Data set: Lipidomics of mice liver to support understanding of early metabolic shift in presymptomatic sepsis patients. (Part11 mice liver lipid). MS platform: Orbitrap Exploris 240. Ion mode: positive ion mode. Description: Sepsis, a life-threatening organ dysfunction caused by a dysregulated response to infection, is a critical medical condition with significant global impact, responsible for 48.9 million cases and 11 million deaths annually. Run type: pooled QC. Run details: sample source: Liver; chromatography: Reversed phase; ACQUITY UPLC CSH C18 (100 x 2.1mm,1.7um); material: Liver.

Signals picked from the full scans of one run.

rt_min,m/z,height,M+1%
1.03,526.293,1.4e7,30
1.04,544.340,4.6e7,32
1.07,297.082,1.2e8,-
1.07,520.340,8.2e7,29
1.07,223.064,8.0e7,-
1.07,389.112,7.3e7,31
1.07,299.062,4.5e7,22
1.07,371.101,4.0e7,28
1.07,434.170,3.3e7,37
1.07,298.082,2.6e7,-
1.07,299.078,1.5e7,16
1.07,281.051,1.3e7,-
1.07,225.043,1.1e7,-
1.07,224.062,9.4e6,10
1.07,411.094,8.7e6,34
1.07,225.060,7.6e6,-
1.07,355.070,7.5e6,33
1.07,427.068,6.6e6,32
1.07,202.078,5.2e6,12
1.08,502.293,7.7e6,26
1.17,546.355,5.1e6,31
1.22,356.389,6.8e6,25
1.33,522.355,1.3e7,31
1.34,496.340,1.1e8,28
1.40,454.293,9.3e6,29
1.40,529.399,6.9e6,35
1.41,463.131,4.8e8,43
1.41,371.101,2.4e8,30
1.41,297.082,2.1e8,-
1.41,445.120,1.9e8,42
1.41,223.064,1.7e8,-
1.41,508.188,1.5e8,41
1.41,480.157,1.0e8,42
1.41,299.062,8.0e7,-
1.41,298.082,4.3e7,-
1.41,355.070,3.0e7,32
1.41,299.078,2.8e7,15
1.41,281.051,2.3e7,20
1.41,485.113,2.2e7,40
1.41,225.043,2.2e7,-
1.41,224.062,2.1e7,6
1.41,225.061,2.0e7,-
1.41,300.061,1.7e7,-
1.41,501.086,1.4e7,39
1.41,522.204,1.3e7,40
1.41,467.125,1.3e7,22
1.41,429.089,1.2e7,42
1.41,301.058,1.0e7,14
1.41,248.059,6.3e6,-
1.41,227.022,5.1e6,-
1.42,202.078,1.7e7,12
1.42,449.115,4.7e6,21
1.48,480.308,5.2e6,25
1.51,523.097,5.8e6,45
1.51,540.124,4.5e6,49
1.56,355.070,5.7e6,31
1.90,524.371,4.5e7,30
1.98,559.131,1.7e7,54
1.98,225.061,4.9e6,-
2.00,554.176,1.3e9,51
2.00,371.101,1.0e9,31
2.00,537.149,2.9e8,46
2.00,519.139,1.0e8,44
2.00,355.070,8.3e7,25
2.00,575.105,1.5e7,45
2.00,225.043,1.4e7,-
2.00,299.062,1.4e7,-
2.00,375.094,1.3e7,18
2.00,446.121,7.4e6,-
2.00,281.052,7.3e6,29
2.00,227.022,6.6e6,-
2.00,224.063,5.8e6,-
2.01,582.207,1.8e8,52
2.01,223.064,4.2e7,-
2.01,596.223,1.7e7,56
2.01,315.093,1.6e7,14
2.01,445.120,1.5e7,-
2.01,297.082,1.4e7,25
2.01,482.324,1.3e7,29
2.01,285.009,5.5e6,-
2.01,568.191,4.7e6,49
2.02,202.078,2.9e7,11
2.02,203.086,6.4e6,-
2.16,691.529,1.0e7,38
2.16,686.574,9.9e6,42
2.22,371.101,7.5e7,33
2.22,355.070,1.0e7,31
2.22,476.217,5.4e6,40
2.25,440.410,4.9e7,29
2.27,540.124,5.4e6,42
2.34,519.139,4.5e6,46
2.41,429.089,9.8e6,40
2.41,447.099,4.7e6,36
2.42,582.207,1.2e7,50
2.59,447.099,5.5e6,37
2.90,649.124,2.0e7,-
2.90,633.150,1.6e7,56
2.90,225.043,1.2e7,-
2.90,429.089,6.6e6,-
2.90,297.083,5.7e6,-
2.91,628.195,2.4e9,58
2.91,371.101,2.2e8,30
2.91,223.064,1.5e8,-
2.91,656.226,1.4e8,58
2.91,445.120,6.7e7,45
2.91,593.158,5.8e7,61
2.91,355.070,3.5e7,28
2.91,224.062,1.8e7,16
2.91,389.112,1.5e7,42
2.91,241.074,9.8e6,-
2.91,651.123,8.4e6,50
2.91,285.010,6.2e6,-
2.91,359.028,4.7e6,-
2.92,611.168,1.1e8,52
2.92,202.078,4.7e7,16
2.92,225.061,1.5e7,-
2.92,203.086,9.6e6,-
2.92,629.141,8.4e6,-
2.92,299.062,7.7e6,-
2.93,670.242,1.6e7,61
2.93,650.124,1.1e7,-
2.94,684.258,9.3e6,62
3.04,614.142,5.5e6,51
3.13,747.592,8.3e6,43
3.14,381.298,1.2e7,23
3.14,742.637,9.9e6,46
3.19,614.143,2.3e7,57
3.22,445.120,1.6e8,42
3.22,522.204,1.5e8,45
3.22,550.235,1.7e7,49
3.22,429.089,7.9e6,41
3.22,505.178,5.1e6,44
3.22,202.078,4.9e6,14
3.26,554.176,3.6e7,50
3.26,519.139,2.1e7,49
3.26,582.207,1.4e7,50
3.26,447.099,7.2e6,34
3.27,468.441,2.8e7,32
3.27,503.108,7.3e6,45
3.27,524.130,6.3e6,47
3.28,656.226,9.3e6,58
3.28,568.192,4.8e6,56
3.32,371.316,8.4e6,27
3.42,478.178,3.8e7,40
3.42,371.101,3.6e7,31
3.42,297.082,6.0e6,-
3.43,656.226,1.0e7,64
3.44,593.158,5.6e6,56
3.44,521.118,5.2e6,41
3.44,431.068,4.5e6,40
3.45,538.145,1.3e7,49
3.45,630.173,4.8e6,-
3.56,538.145,1.6e8,49
3.56,521.118,1.2e8,49
3.56,566.176,2.1e7,50
3.60,371.101,8.3e6,30
3.60,478.178,5.5e6,36
3.68,532.391,5.7e6,35
3.73,685.187,3.5e7,-
3.73,429.089,1.8e7,42
3.73,707.169,1.6e7,62
3.73,689.187,5.2e6,-
3.74,702.213,3.5e9,65
3.74,445.120,5.9e7,42
3.74,667.176,5.0e7,69
3.74,371.101,4.8e7,32
3.74,223.064,2.7e7,-
3.74,686.187,2.6e7,70
3.74,355.070,2.2e7,28
3.74,744.261,2.0e7,68
3.74,297.082,1.5e7,29
3.74,299.062,1.4e7,-
3.74,703.150,1.4e7,71
3.74,359.028,1.2e7,-
3.74,463.131,1.2e7,32
3.74,225.043,7.5e6,-
3.74,285.010,6.4e6,-
3.74,729.226,5.3e6,-
3.75,730.245,1.2e8,70
3.75,202.078,6.4e7,10
3.75,758.276,3.2e7,64
3.75,315.093,1.9e7,24
3.75,203.086,1.4e7,-
3.76,593.158,3.5e7,52
3.76,723.142,1.9e7,64
3.78,628.195,1.6e7,-
3.78,629.195,1.2e7,54
3.78,633.151,5.0e6,-
3.78,521.118,4.8e6,47
3.79,656.226,9.5e6,57
3.93,688.161,2.2e7,62
4.02,732.223,6.9e6,66
4.11,667.176,3.3e7,59
4.11,730.245,9.2e6,73
4.11,595.136,8.1e6,53
4.14,596.223,4.0e8,56
4.14,519.139,5.0e7,49
4.14,624.254,1.9e7,60
4.14,202.078,5.2e6,12
4.20,642.210,6.2e6,57
